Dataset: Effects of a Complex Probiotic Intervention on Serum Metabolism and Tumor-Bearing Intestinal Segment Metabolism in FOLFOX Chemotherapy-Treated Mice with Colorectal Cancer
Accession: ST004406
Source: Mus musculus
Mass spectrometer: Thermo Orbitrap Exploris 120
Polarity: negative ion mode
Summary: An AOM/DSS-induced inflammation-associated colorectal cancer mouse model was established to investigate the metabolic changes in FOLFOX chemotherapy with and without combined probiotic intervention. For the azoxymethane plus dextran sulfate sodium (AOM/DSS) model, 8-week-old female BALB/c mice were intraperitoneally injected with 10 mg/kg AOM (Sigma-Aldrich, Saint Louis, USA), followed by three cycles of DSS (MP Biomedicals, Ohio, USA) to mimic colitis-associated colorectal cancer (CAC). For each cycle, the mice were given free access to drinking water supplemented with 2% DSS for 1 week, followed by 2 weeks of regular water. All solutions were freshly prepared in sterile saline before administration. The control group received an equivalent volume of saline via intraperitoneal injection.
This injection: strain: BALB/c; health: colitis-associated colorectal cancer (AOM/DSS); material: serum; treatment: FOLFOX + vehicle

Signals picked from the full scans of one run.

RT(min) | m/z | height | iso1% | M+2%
1.24 | 1018.336 | 1.3e5 | - | -
1.24 | 1013.260 | 1.2e5 | - | -
1.24 | 846.014 | 1.1e5 | - | -
1.26 | 837.337 | 8.2e5 | 24 | 63
1.26 | 171.007 | 8.0e5 | - | -
1.26 | 836.673 | 7.1e5 | 26 | 84
1.26 | 693.333 | 4.0e5 | - | -
1.26 | 1049.349 | 3.8e5 | 41 | -
1.26 | 499.654 | 3.4e5 | - | -
1.26 | 1048.684 | 3.3e5 | - | -
1.26 | 498.324 | 3.0e5 | - | -
1.26 | 785.666 | 2.9e5 | - | -
1.26 | 927.673 | 2.5e5 | - | -
1.26 | 731.997 | 2.4e5 | 51 | -
1.26 | 497.657 | 2.3e5 | - | -
1.26 | 123.949 | 2.3e5 | - | -
1.26 | 552.658 | 2.3e5 | - | -
1.26 | 1035.677 | 2.2e5 | - | -
1.26 | 729.002 | 2.2e5 | 70 | -
1.26 | 1052.344 | 2.1e5 | 266 | -
1.26 | 841.333 | 2.0e5 | - | -
1.26 | 1015.678 | 2.0e5 | - | -
1.26 | 947.251 | 1.8e5 | 88 | -
1.26 | 606.327 | 1.8e5 | - | -
1.26 | 820.336 | 1.7e5 | - | -
1.26 | 781.005 | 1.7e5 | - | -
1.26 | 604.995 | 1.6e5 | - | -
1.26 | 678.328 | 1.6e5 | - | -
1.26 | 661.326 | 1.6e5 | - | -
1.26 | 409.985 | 1.5e5 | - | -
1.26 | 947.336 | 1.5e5 | - | -
1.26 | 1030.349 | 1.5e5 | - | -
1.26 | 587.992 | 1.3e5 | - | -
1.26 | 639.665 | 1.3e5 | - | -
1.26 | 426.987 | 1.3e5 | - | -
1.26 | 873.668 | 1.3e5 | - | -
1.26 | 675.665 | 1.1e5 | - | -
1.27 | 142.972 | 9.8e5 | - | -
1.27 | 1052.012 | 7.9e5 | - | -
1.27 | 693.999 | 4.7e5 | - | -
1.27 | 982.007 | 4.1e5 | - | -
1.27 | 197.972 | 3.8e5 | - | -
1.27 | 840.663 | 3.5e5 | - | -
1.27 | 872.007 | 3.4e5 | - | -
1.27 | 515.991 | 2.7e5 | - | -
1.27 | 173.004 | 2.7e5 | - | -
1.27 | 692.668 | 2.5e5 | - | -
1.27 | 329.481 | 2.4e5 | - | -
1.27 | 500.321 | 2.4e5 | - | -
1.27 | 977.347 | 2.4e5 | - | -
1.27 | 782.338 | 2.2e5 | - | -
1.27 | 229.011 | 2.0e5 | - | -
1.27 | 834.009 | 2.0e5 | - | -
1.27 | 642.327 | 1.9e5 | - | -
1.27 | 301.981 | 1.9e5 | - | -
1.27 | 516.657 | 1.8e5 | - | -
1.27 | 553.324 | 1.7e5 | - | -
1.27 | 604.329 | 1.6e5 | - | -
1.27 | 587.327 | 1.5e5 | - | -
1.27 | 767.332 | 1.5e5 | - | -
1.27 | 660.661 | 1.5e5 | - | -
1.27 | 588.658 | 1.4e5 | - | -
1.27 | 217.011 | 1.3e5 | - | -
1.27 | 819.670 | 1.2e5 | - | -
1.27 | 621.997 | 1.2e5 | - | -
1.28 | 838.503 | 3.7e5 | 133 | -
1.28 | 802.002 | 2.8e5 | - | -
1.28 | 659.329 | 2.3e5 | - | -
1.28 | 157.027 | 2.2e5 | - | -
1.28 | 462.988 | 2.1e5 | - | -
1.28 | 876.002 | 2.0e5 | - | -
1.28 | 658.663 | 2.0e5 | - | -
1.28 | 1051.679 | 2.0e5 | - | -
1.28 | 677.662 | 1.9e5 | - | -
1.28 | 730.665 | 1.9e5 | - | -
1.28 | 640.996 | 1.8e5 | - | -
1.28 | 979.676 | 1.8e5 | - | -
1.28 | 496.992 | 1.6e5 | - | -
1.28 | 946.673 | 1.6e5 | - | -
1.28 | 553.989 | 1.5e5 | - | -
1.28 | 303.979 | 1.4e5 | - | -
1.28 | 605.661 | 1.3e5 | - | -
1.28 | 586.663 | 1.1e5 | - | -
1.29 | 89.969 | 3.3e5 | - | -
1.29 | 1078.514 | 2.9e5 | - | -
1.29 | 801.336 | 2.5e5 | - | -
1.29 | 800.671 | 2.4e5 | - | -
1.29 | 945.341 | 2.1e5 | - | -
1.29 | 1037.009 | 1.7e5 | - | -
1.29 | 839.254 | 1.2e5 | - | -
1.29 | 799.340 | 1.2e5 | - | -
1.29 | 248.979 | 1.1e5 | - | -
1.30 | 257.077 | 8.9e5 | - | -
1.30 | 293.053 | 5.7e5 | - | -
1.30 | 925.010 | 2.1e5 | - | -
1.30 | 295.051 | 1.8e5 | - | -
1.30 | 841.996 | 1.4e5 | - | -
1.31 | 918.007 | 2.5e5 | - | -
1.31 | 980.342 | 1.9e5 | - | -
1.31 | 125.990 | 1.5e5 | - | -
1.31 | 292.069 | 1.5e5 | - | -
1.31 | 781.671 | 1.2e5 | - | -
1.32 | 838.003 | 1.1e6 | - | -
1.32 | 925.676 | 1.9e5 | - | -
1.32 | 1103.518 | 1.8e5 | - | -
1.32 | 1017.674 | 1.5e5 | - | -
1.32 | 697.993 | 1.5e5 | - | -
1.33 | 731.331 | 1.6e5 | - | -
1.33 | 948.501 | 1.5e5 | - | -
1.33 | 979.012 | 1.1e5 | - | -
1.33 | 124.997 | 1.1e5 | - | -
1.34 | 946.255 | 2.3e5 | 84 | -
1.34 | 1016.343 | 1.9e5 | - | -
1.34 | 1169.771 | 1.1e5 | - | -
1.34 | 875.671 | 9.9e4 | - | -
1.36 | 837.005 | 5.5e5 | - | -
1.36 | 730.000 | 3.3e5 | - | -
1.36 | 125.946 | 2.0e5 | - | -
1.36 | 1185.518 | 1.3e5 | - | -
1.36 | 819.005 | 1.1e5 | - | -
1.36 | 942.261 | 1.1e5 | - | -
1.36 | 1026.012 | 9.9e4 | - | -
1.37 | 784.001 | 2.8e5 | - | -
1.37 | 1018.673 | 2.4e5 | - | -
1.37 | 1012.014 | 2.1e5 | - | -
1.37 | 124.997 | 9.8e4 | - | -
1.38 | 229.047 | 6.3e5 | - | -
1.38 | 932.257 | 3.0e5 | - | -
1.38 | 789.564 | 1.5e5 | - | -
1.38 | 1081.011 | 1.3e5 | - | -
1.38 | 1090.765 | 1.2e5 | - | -
1.38 | 1174.264 | 1.2e5 | - | -
1.39 | 231.045 | 2.1e5 | - | -
1.39 | 1011.759 | 1.9e5 | - | -
1.39 | 1103.019 | 1.8e5 | - | -
1.39 | 1020.006 | 1.7e5 | - | -
1.40 | 1049.514 | 9.3e4 | - | -
1.41 | 1170.771 | 2.2e5 | 93 | -
1.41 | 919.006 | 2.1e5 | 103 | -
1.41 | 1104.517 | 2.1e5 | - | -
1.41 | 1106.513 | 1.8e5 | - | -
1.41 | 1064.266 | 1.7e5 | 88 | -
1.41 | 605.660 | 1.5e5 | - | -
1.41 | 106.922 | 1.3e5 | - | -
1.41 | 764.669 | 1.3e5 | - | -
1.41 | 678.994 | 1.0e5 | - | -
1.42 | 947.004 | 4.7e5 | - | -
1.42 | 1051.014 | 4.4e5 | - | -
1.42 | 1014.013 | 4.1e5 | - | -
1.42 | 1033.679 | 3.7e5 | - | -
1.42 | 978.012 | 3.1e5 | - | -
1.42 | 1078.014 | 2.8e5 | - | -
1.42 | 930.759 | 2.7e5 | - | -
1.42 | 917.009 | 2.4e5 | - | -
1.42 | 916.011 | 1.8e5 | - | -
1.42 | 518.279 | 1.7e5 | - | -
1.42 | 902.758 | 1.7e5 | - | -
1.42 | 838.253 | 1.6e5 | - | -
1.42 | 363.207 | 1.2e5 | - | -
1.43 | 809.534 | 7.1e5 | 56 | -
1.43 | 892.005 | 2.0e5 | - | -
1.43 | 729.501 | 2.0e5 | - | -
1.43 | 251.078 | 1.8e5 | - | -
1.43 | 984.004 | 1.7e5 | - | -
1.43 | 942.760 | 1.6e5 | 137 | -
1.43 | 313.237 | 1.5e5 | - | -
1.43 | 1092.265 | 1.4e5 | - | -
1.43 | 812.536 | 1.3e5 | - | -
1.43 | 941.013 | 1.3e5 | 163 | -
1.43 | 1063.267 | 1.2e5 | - | -
1.43 | 920.501 | 1.2e5 | - | -
1.43 | 498.311 | 1.1e5 | - | -
1.43 | 606.992 | 1.1e5 | - | -
1.44 | 945.007 | 8.9e5 | 91 | -
1.44 | 1050.681 | 5.3e5 | - | -
1.44 | 785.000 | 4.7e5 | - | -
1.44 | 942.511 | 4.5e5 | 142 | -
1.44 | 1032.347 | 3.1e5 | - | -
1.44 | 1052.511 | 2.3e5 | - | -
1.44 | 793.597 | 2.2e5 | - | -
1.44 | 903.757 | 2.2e5 | - | -
1.44 | 891.006 | 2.1e5 | - | -
1.44 | 1158.518 | 2.1e5 | 75 | 50
1.44 | 840.997 | 1.9e5 | - | -
1.44 | 906.254 | 1.4e5 | 78 | -
1.44 | 692.002 | 1.2e5 | - | -
1.44 | 1184.520 | 1.2e5 | - | -
1.44 | 520.273 | 1.2e5 | - | -
1.44 | 1157.518 | 1.1e5 | - | -
1.45 | 496.295 | 6.5e5 | 29 | 61
1.45 | 87.972 | 5.4e5 | - | -
1.45 | 1017.342 | 4.4e5 | - | -
1.45 | 460.318 | 3.8e5 | 25 | -
1.45 | 1033.013 | 3.6e5 | - | -
1.45 | 948.003 | 3.3e5 | - | -
1.45 | 836.505 | 3.3e5 | - | -
1.45 | 1104.017 | 2.8e5 | - | -
1.45 | 943.759 | 2.8e5 | 92 | -
1.45 | 730.499 | 2.7e5 | - | -
1.45 | 1106.013 | 2.6e5 | - | -
1.45 | 1080.511 | 2.1e5 | - | -
1.45 | 929.262 | 2.0e5 | 128 | -
1.45 | 804.666 | 1.5e5 | - | -
1.45 | 642.993 | 1.3e5 | - | -
1.45 | 643.658 | 1.2e5 | - | -
1.45 | 918.255 | 1.1e5 | - | -
1.47 | 837.505 | 4.2e5 | - | -
1.47 | 917.508 | 2.8e5 | - | -
1.47 | 865.596 | 2.3e5 | 79 | -
1.47 | 1010.264 | 2.3e5 | 121 | -
1.47 | 1173.266 | 2.1e5 | - | -
1.47 | 901.552 | 1.8e5 | - | -
1.47 | 1050.515 | 1.8e5 | - | -
1.47 | 1009.266 | 1.8e5 | - | -
1.47 | 697.994 | 1.6e5 | - | -
1.47 | 1011.010 | 1.2e5 | - | -
1.47 | 1047.354 | 1.0e5 | - | -
1.48 | 868.615 | 4.3e5 | - | -
1.48 | 1013.348 | 2.9e5 | - | -
1.48 | 802.668 | 2.4e5 | - | -
1.48 | 915.522 | 2.3e5 | - | -
1.48 | 1145.268 | 2.2e5 | - | -
1.48 | 1185.018 | 2.0e5 | - | -
1.48 | 900.558 | 1.5e5 | - | -
1.48 | 1019.007 | 1.4e5 | 144 | -
1.48 | 892.505 | 1.4e5 | 90 | -
1.48 | 897.538 | 1.2e5 | - | -
1.48 | 587.993 | 1.1e5 | - | -
1.49 | 837.566 | 1.2e6 | 53 | -
1.49 | 978.679 | 4.4e5 | - | -
1.49 | 1053.009 | 3.8e5 | - | -
1.49 | 1107.011 | 2.7e5 | - | -
1.49 | 1079.512 | 2.7e5 | - | -
1.49 | 871.342 | 2.4e5 | - | -
1.49 | 933.256 | 2.1e5 | - | -
1.49 | 766.001 | 1.8e5 | - | -
1.49 | 551.326 | 1.7e5 | - | -
1.49 | 819.670 | 1.7e5 | - | -
1.49 | 1091.269 | 1.7e5 | - | -
1.49 | 930.510 | 1.5e5 | 78 | -
1.49 | 976.682 | 1.5e5 | - | -
1.49 | 301.042 | 1.4e5 | - | -
1.50 | 979.344 | 5.1e5 | - | -
1.50 | 196.047 | 4.0e5 | - | -
1.50 | 1013.259 | 2.3e5 | - | -
1.50 | 1055.340 | 2.2e5 | - | -
1.50 | 800.005 | 2.2e5 | - | -
1.50 | 1064.764 | 2.2e5 | - | -
1.50 | 1017.008 | 1.9e5 | - | -
1.50 | 819.003 | 1.7e5 | - | -
1.50 | 876.666 | 1.7e5 | - | -
1.50 | 1146.766 | 1.6e5 | - | -
1.50 | 889.509 | 1.3e5 | - | -
1.50 | 1174.018 | 1.0e5 | - | -
1.51 | 140.010 | 1.6e6 | - | -
1.51 | 351.056 | 4.1e5 | - | -
1.51 | 1105.015 | 3.1e5 | - | -
1.51 | 519.244 | 2.6e5 | - | -
1.51 | 220.031 | 2.6e5 | - | -
1.51 | 494.279 | 2.5e5 | - | -
1.51 | 997.623 | 2.5e5 | - | -
1.51 | 659.996 | 2.1e5 | - | -
1.51 | 194.010 | 1.9e5 | - | -
1.51 | 1156.523 | 1.6e5 | - | -
1.51 | 93.287 | 1.5e5 | - | -
1.51 | 821.002 | 1.5e5 | - | -
1.51 | 496.276 | 1.2e5 | - | -
1.52 | 999.640 | 4.2e5 | 53 | 46
1.52 | 93.511 | 3.5e5 | - | -
1.52 | 1158.018 | 2.1e5 | - | -
1.52 | 786.331 | 1.9e5 | - | -
1.52 | 93.623 | 1.8e5 | - | -
1.52 | 871.629 | 1.6e5 | - | -
1.52 | 903.259 | 1.4e5 | - | -
1.52 | 458.302 | 1.3e5 | - | -
1.52 | 1018.340 | 1.2e5 | - | -
1.52 | 979.013 | 1.2e5 | - | -
1.52 | 729.333 | 1.2e5 | - | -
1.52 | 983.004 | 1.0e5 | - | -
1.53 | 311.222 | 7.2e5 | 23 | -
1.53 | 1005.684 | 4.8e5 | 49 | 39
1.53 | 869.622 | 4.5e5 | - | -
1.53 | 1013.759 | 2.2e5 | - | -
1.53 | 1003.672 | 2.2e5 | 64 | -
1.53 | 891.505 | 2.2e5 | - | -
1.53 | 1051.512 | 2.2e5 | - | -
1.53 | 942.677 | 1.9e5 | - | -
1.53 | 820.335 | 1.5e5 | - | -
1.53 | 1092.764 | 1.2e5 | - | -
1.53 | 464.985 | 1.1e5 | - | -
1.54 | 1016.011 | 5.2e5 | - | -
1.54 | 813.567 | 2.7e5 | - | -
1.54 | 897.593 | 2.6e5 | - | -
1.54 | 926.343 | 2.3e5 | - | -
1.54 | 1031.016 | 1.9e5 | - | -
1.54 | 1170.270 | 1.6e5 | - | -
1.54 | 1090.268 | 1.4e5 | - | -
1.54 | 623.328 | 1.3e5 | - | -
1.55 | 94.183 | 4.9e5 | - | -
1.55 | 904.756 | 2.6e5 | 102 | -
1.55 | 1172.268 | 2.0e5 | - | -
1.55 | 865.642 | 1.4e5 | - | -
1.55 | 517.323 | 1.3e5 | - | -
1.55 | 981.674 | 1.0e5 | - | -
1.57 | 980.010 | 5.1e5 | - | -
1.57 | 931.258 | 3.9e5 | - | -
1.57 | 131.071 | 2.7e5 | - | -
1.57 | 472.276 | 2.1e5 | - | -
1.57 | 434.303 | 1.8e5 | - | -
1.57 | 1157.519 | 1.6e5 | - | -
1.57 | 861.658 | 1.3e5 | - | -
1.57 | 135.894 | 1.1e5 | - | -
1.58 | 1050.015 | 6.5e5 | - | -
1.58 | 1054.009 | 4.9e5 | - | -
1.58 | 1014.681 | 4.7e5 | - | -
1.58 | 942.012 | 4.5e5 | - | -
1.58 | 1011.759 | 2.5e5 | - | -
1.58 | 837.752 | 1.8e5 | - | -
1.58 | 814.570 | 1.7e5 | - | -
1.58 | 798.658 | 1.6e5 | - | -
1.58 | 980.341 | 1.4e5 | - | -
1.58 | 1091.766 | 1.2e5 | - | -
1.58 | 1187.020 | 1.1e5 | - | -
1.59 | 94.183 | 5.5e5 | - | -
1.59 | 1018.008 | 4.3e5 | - | -
1.59 | 944.757 | 4.3e5 | 66 | -
1.59 | 305.053 | 4.2e5 | - | -
1.59 | 730.999 | 3.5e5 | 65 | -
1.59 | 907.600 | 3.0e5 | 47 | -
1.59 | 94.294 | 2.9e5 | - | -
1.59 | 904.257 | 2.3e5 | - | -
1.59 | 1077.016 | 2.1e5 | 131 | -
1.59 | 919.008 | 2.1e5 | - | -
1.59 | 1132.015 | 1.4e5 | - | -
1.59 | 307.050 | 1.3e5 | - | -
1.59 | 753.563 | 1.0e5 | - | -
1.59 | 468.264 | 9.7e4 | - | -
1.60 | 470.279 | 3.5e5 | - | -
1.60 | 784.501 | 2.4e5 | - | -
1.60 | 906.603 | 2.4e5 | - | -
1.60 | 785.998 | 1.7e5 | - | -
1.60 | 890.007 | 1.6e5 | 134 | -
1.60 | 1185.518 | 1.5e5 | 98 | -
1.60 | 798.513 | 1.3e5 | - | -
1.60 | 1020.006 | 1.2e5 | - | -
1.60 | 1105.270 | 1.0e5 | - | -
1.61 | 943.510 | 7.4e5 | 131 | -
1.61 | 932.755 | 3.0e5 | - | -
1.61 | 916.509 | 2.5e5 | - | -
1.61 | 1065.761 | 1.8e5 | - | -
1.61 | 1009.264 | 1.8e5 | - | -
1.61 | 1160.015 | 1.6e5 | 110 | -
1.61 | 108.919 | 1.4e5 | - | -
1.61 | 1144.267 | 1.1e5 | 151 | -
1.62 | 1012.760 | 2.8e5 | - | -
1.62 | 930.260 | 2.7e5 | - | -
1.62 | 315.208 | 2.3e5 | - | -
1.62 | 1172.766 | 2.2e5 | - | -
1.62 | 319.240 | 1.9e5 | - | -
1.62 | 1174.264 | 1.4e5 | - | -
1.62 | 1053.510 | 1.4e5 | - | -
1.62 | 946.673 | 1.4e5 | - | -
1.62 | 280.235 | 1.1e5 | - | -
1.63 | 309.206 | 2.9e5 | - | -
1.63 | 918.504 | 2.7e5 | - | -
1.63 | 1145.766 | 2.1e5 | - | -
1.63 | 1105.515 | 2.0e5 | - | -
1.63 | 813.483 | 1.9e5 | - | -
1.63 | 500.321 | 1.6e5 | - | -
1.63 | 1081.011 | 1.6e5 | - | -
1.63 | 1053.675 | 1.5e5 | - | -
1.64 | 931.757 | 3.0e5 | - | -
1.64 | 1076.517 | 2.2e5 | - | -
1.64 | 1055.006 | 2.0e5 | - | -
1.64 | 1054.341 | 1.8e5 | - | -
1.65 | 128.035 | 1.6e6 | - | -
1.65 | 71.014 | 1.2e6 | - | -
1.65 | 149.045 | 7.0e5 | - | -
1.65 | 137.035 | 5.7e5 | - | -
1.65 | 85.062 | 5.5e5 | - | -
1.65 | 397.177 | 4.4e5 | - | -
1.65 | 365.088 | 4.1e5 | - | -
1.65 | 90.027 | 2.7e5 | - | -
1.65 | 85.174 | 2.5e5 | - | -
1.65 | 317.224 | 2.2e5 | - | -
1.66 | 209.031 | 1.7e6 | - | -
1.66 | 777.565 | 1.5e6 | 49 | -
1.66 | 220.064 | 1.4e6 | - | -
1.66 | 82.172 | 1.4e6 | - | -
1.66 | 815.581 | 1.3e6 | 48 | -
1.66 | 715.571 | 1.3e6 | 26 | -
1.66 | 689.551 | 1.2e6 | 47 | -
1.66 | 84.839 | 1.2e6 | - | -
1.66 | 136.891 | 1.0e6 | - | -
1.66 | 885.543 | 1.0e6 | - | -
1.66 | 711.518 | 1.0e6 | 48 | 37
1.66 | 215.032 | 9.0e5 | - | -
1.66 | 839.498 | 8.2e5 | - | -
1.66 | 137.986 | 8.0e5 | - | -
1.66 | 93.959 | 7.4e5 | - | -
